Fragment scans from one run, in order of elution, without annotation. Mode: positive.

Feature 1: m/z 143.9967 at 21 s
84.960	999
122.019	624
120.023	457
97.008	169
102.970	165
98.096	64
78.997	51
102.013	46
102.948	45
121.966	43

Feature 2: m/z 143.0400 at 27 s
120.023	999
84.960	917
97.008	231
102.970	141
102.013	117
78.997	61

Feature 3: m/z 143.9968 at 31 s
84.960	999
122.019	563
120.024	510
102.970	171
97.008	151
102.013	55
120.981	45

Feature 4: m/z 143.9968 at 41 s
84.960	999
122.019	460
120.024	358
102.970	154
97.007	135
121.966	53
120.981	46
102.013	44

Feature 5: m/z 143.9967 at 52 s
84.960	999
122.019	367
120.023	246
102.970	162
97.007	90
121.966	52
120.981	43

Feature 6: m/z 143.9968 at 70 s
84.960	999
122.019	392
120.024	237
102.970	185
121.966	99
97.008	86
120.981	56
133.965	48

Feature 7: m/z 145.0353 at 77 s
122.019	999
84.960	200
121.966	127
97.008	60
104.009	43

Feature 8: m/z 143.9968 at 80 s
84.960	999
122.019	565
120.024	370
102.970	179
97.008	138
121.966	70
120.981	56

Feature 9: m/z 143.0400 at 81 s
120.024	999
84.960	983
97.008	194
102.970	182
102.013	123
78.997	78

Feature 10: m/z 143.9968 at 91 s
84.960	999
122.019	490
120.024	375
102.970	154
97.008	119
121.966	67
120.981	46

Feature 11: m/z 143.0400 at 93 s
120.024	999
84.960	971
97.007	202
102.970	181
102.013	97
78.998	51

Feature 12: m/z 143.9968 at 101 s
84.960	999
122.019	512
120.024	380
102.970	146
97.008	120
121.966	68
120.981	63
102.013	51

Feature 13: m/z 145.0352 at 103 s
122.019	999
84.960	195
121.966	120
97.008	80

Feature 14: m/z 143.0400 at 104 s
120.024	999
84.960	989
97.008	184
102.970	119
102.013	101
120.981	50

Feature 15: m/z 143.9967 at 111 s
84.960	999
122.019	681
120.024	548
121.966	244
97.008	209
102.970	138
120.981	66
102.013	62
62.930	48
78.997	45

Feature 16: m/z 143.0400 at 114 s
120.023	999
84.960	670
97.007	235
79.018	155
102.970	113
102.013	100
88.023	91
78.997	49
60.958	49

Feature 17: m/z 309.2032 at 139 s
309.203	999
244.982	126
291.193	112
262.993	68
278.310	64
123.961	61

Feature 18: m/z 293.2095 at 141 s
293.209	999
95.049	169
95.085	129
161.133	120
99.044	117
93.070	112
81.070	103
123.081	98
275.199	90
109.065	84

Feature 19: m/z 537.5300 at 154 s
282.279	999
281.296	276
299.306	228
245.239	55
130.052	47
58.031	43

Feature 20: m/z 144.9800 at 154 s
121.966	999
62.929	203
103.956	132
144.982	46

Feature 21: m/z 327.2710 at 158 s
95.016	999
327.271	254
77.006	221

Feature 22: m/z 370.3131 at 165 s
136.042	999
91.057	937
285.008	667
73.047	413
370.312	311
355.068	306
118.032	106
268.975	88
171.869	67
122.075	67

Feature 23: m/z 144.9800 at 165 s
121.966	999
62.929	202
103.955	135
144.982	44

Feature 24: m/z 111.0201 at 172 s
87.004	999
88.004	167
77.999	142
97.009	59

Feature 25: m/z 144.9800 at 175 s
121.966	999
62.929	200
103.956	141
144.982	48

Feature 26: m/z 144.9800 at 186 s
121.966	999
62.929	186
103.956	141
144.982	49

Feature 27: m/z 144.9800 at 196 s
121.966	999
62.929	182
103.956	127

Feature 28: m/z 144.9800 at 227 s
121.966	999
62.929	205
103.956	134
144.982	48

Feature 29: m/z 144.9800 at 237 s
121.966	999
62.929	216
103.956	149
144.982	44

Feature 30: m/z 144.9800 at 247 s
121.966	999
62.929	186
103.956	101
144.982	46

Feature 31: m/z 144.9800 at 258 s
121.966	999
62.929	202
103.955	147
144.982	49

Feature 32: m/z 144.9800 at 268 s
121.966	999
62.929	180
103.956	115

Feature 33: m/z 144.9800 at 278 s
121.966	999
62.929	181
103.956	110
144.982	48

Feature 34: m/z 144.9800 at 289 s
121.966	999
62.929	197
103.956	112
144.982	42

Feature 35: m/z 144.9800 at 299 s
121.966	999
62.929	171
103.956	122

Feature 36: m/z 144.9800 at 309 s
121.966	999
62.929	155
103.955	123
144.982	62

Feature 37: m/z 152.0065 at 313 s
88.004	999
97.010	840
100.014	376
111.020	360
115.964	198
88.953	112
89.002	111
110.071	107
112.969	89
102.048	85

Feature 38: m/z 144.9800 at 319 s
121.966	999
62.929	204
103.956	130

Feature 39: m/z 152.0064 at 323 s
88.004	999
97.009	410
89.002	208
110.071	188
115.964	181
133.975	105
93.097	89
128.900	84
94.004	82

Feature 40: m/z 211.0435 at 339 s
152.007	999
119.957	242
151.012	154
128.951	73
137.967	71
151.048	45
93.010	41

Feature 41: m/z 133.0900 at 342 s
89.002	999
98.007	568
89.060	544
117.959	227
118.967	72
90.001	51
79.996	49
99.005	47

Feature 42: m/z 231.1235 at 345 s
231.121	999
189.114	496
148.087	357
149.082	243
149.071	189
190.096	179
150.067	177
172.087	85
191.093	85
186.103	77

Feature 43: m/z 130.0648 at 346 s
87.004	999
130.065	829
113.964	418
77.999	131
96.009	116
89.060	94
86.006	41

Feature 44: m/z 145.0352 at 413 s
122.019	999
84.960	147
121.966	115
97.007	72
104.009	54

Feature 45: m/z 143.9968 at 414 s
84.960	999
122.019	597
120.023	334
102.970	166
97.008	102
121.966	86
102.949	52
120.981	51

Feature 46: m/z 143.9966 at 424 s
84.960	999
122.019	465
120.023	284
102.970	167
97.007	105
121.966	55
120.980	44
102.948	42

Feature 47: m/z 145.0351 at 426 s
122.019	999
84.960	207
121.966	131
97.008	70

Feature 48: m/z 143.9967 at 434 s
84.960	999
122.019	427
120.023	287
102.970	146
97.008	110
121.966	75
120.981	49

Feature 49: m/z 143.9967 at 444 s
84.960	999
122.019	484
120.023	283
102.970	148
97.008	113
121.966	79
120.981	48

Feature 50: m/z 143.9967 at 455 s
84.960	999
122.019	430
120.023	245
102.970	143
97.007	89
121.966	43
120.981	42

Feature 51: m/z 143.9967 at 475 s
84.960	999
122.019	439
120.023	274
102.970	138
97.008	103
121.966	62
120.981	59

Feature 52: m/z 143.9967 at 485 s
84.960	999
122.019	437
120.023	279
102.970	176
97.008	102
120.981	47
121.966	42

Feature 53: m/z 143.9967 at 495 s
84.960	999
122.019	432
120.023	309
102.970	154
97.008	118
121.966	67
120.981	45

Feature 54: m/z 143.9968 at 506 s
84.960	999
122.019	455
120.023	293
102.970	180
97.008	120
121.966	53
120.981	48

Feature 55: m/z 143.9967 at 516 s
84.960	999
122.019	431
120.023	285
102.970	170
97.008	115
121.966	71

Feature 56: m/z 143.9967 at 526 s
84.960	999
122.019	425
120.023	301
102.970	143
97.008	90
121.967	44

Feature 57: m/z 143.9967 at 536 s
84.960	999
122.019	477
120.023	348
102.970	173
97.007	113
121.966	65
120.981	48

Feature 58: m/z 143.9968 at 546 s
84.960	999
122.019	456
120.024	311
102.970	147
97.008	120
121.966	52
120.981	41

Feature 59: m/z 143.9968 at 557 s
84.960	999
122.019	436
120.024	283
102.970	167
97.008	75
121.966	68

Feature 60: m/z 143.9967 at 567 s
84.960	999
122.019	506
120.024	337
102.970	183
97.008	118
121.966	72
120.981	52

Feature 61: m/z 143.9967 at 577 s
84.960	999
122.019	460
120.024	347
102.970	156
97.008	123
120.981	53
121.966	49

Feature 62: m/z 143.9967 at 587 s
84.960	999
122.019	561
120.023	393
102.970	166
121.966	144
97.008	134
120.981	50

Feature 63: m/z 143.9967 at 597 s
84.960	999
122.019	887
121.966	566
120.024	427
102.970	145
97.007	120
62.929	91
79.018	72
88.023	66
78.997	65

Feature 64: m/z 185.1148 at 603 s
84.960	999
185.115	650
163.115	136
102.970	128
162.007	111
145.104	86
79.021	71
143.997	70
57.023	51
78.073	51

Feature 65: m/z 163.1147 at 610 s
113.964	999
131.974	347
72.937	318
140.972	164
90.948	105
100.024	74
139.982	73

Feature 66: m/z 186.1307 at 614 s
163.115	999
93.037	663
79.021	618
61.011	426
145.104	405
75.026	357
95.016	355
122.965	268
77.006	105
88.022	95

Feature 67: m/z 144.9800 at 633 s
121.966	999
62.929	191
103.955	142
144.982	44

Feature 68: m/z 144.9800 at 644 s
121.966	999
62.929	200
103.955	146

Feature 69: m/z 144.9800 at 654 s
121.966	999
62.929	196
103.956	131
144.982	41

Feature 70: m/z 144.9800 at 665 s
121.966	999
62.929	205
103.955	143
144.982	43

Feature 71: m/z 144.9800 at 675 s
121.966	999
62.929	183
103.955	120
144.982	44

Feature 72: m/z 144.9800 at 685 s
121.966	999
62.929	175
103.956	143
144.982	42

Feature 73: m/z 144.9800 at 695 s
121.966	999
62.929	189
103.955	143

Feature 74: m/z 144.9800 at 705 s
121.966	999
62.929	176
103.956	127
144.982	44

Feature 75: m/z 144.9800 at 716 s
121.966	999
62.929	185
103.956	155
144.982	51

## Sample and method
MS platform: Q Exactive
Sample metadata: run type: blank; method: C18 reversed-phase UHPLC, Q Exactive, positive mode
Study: SEED - Rat Cecum
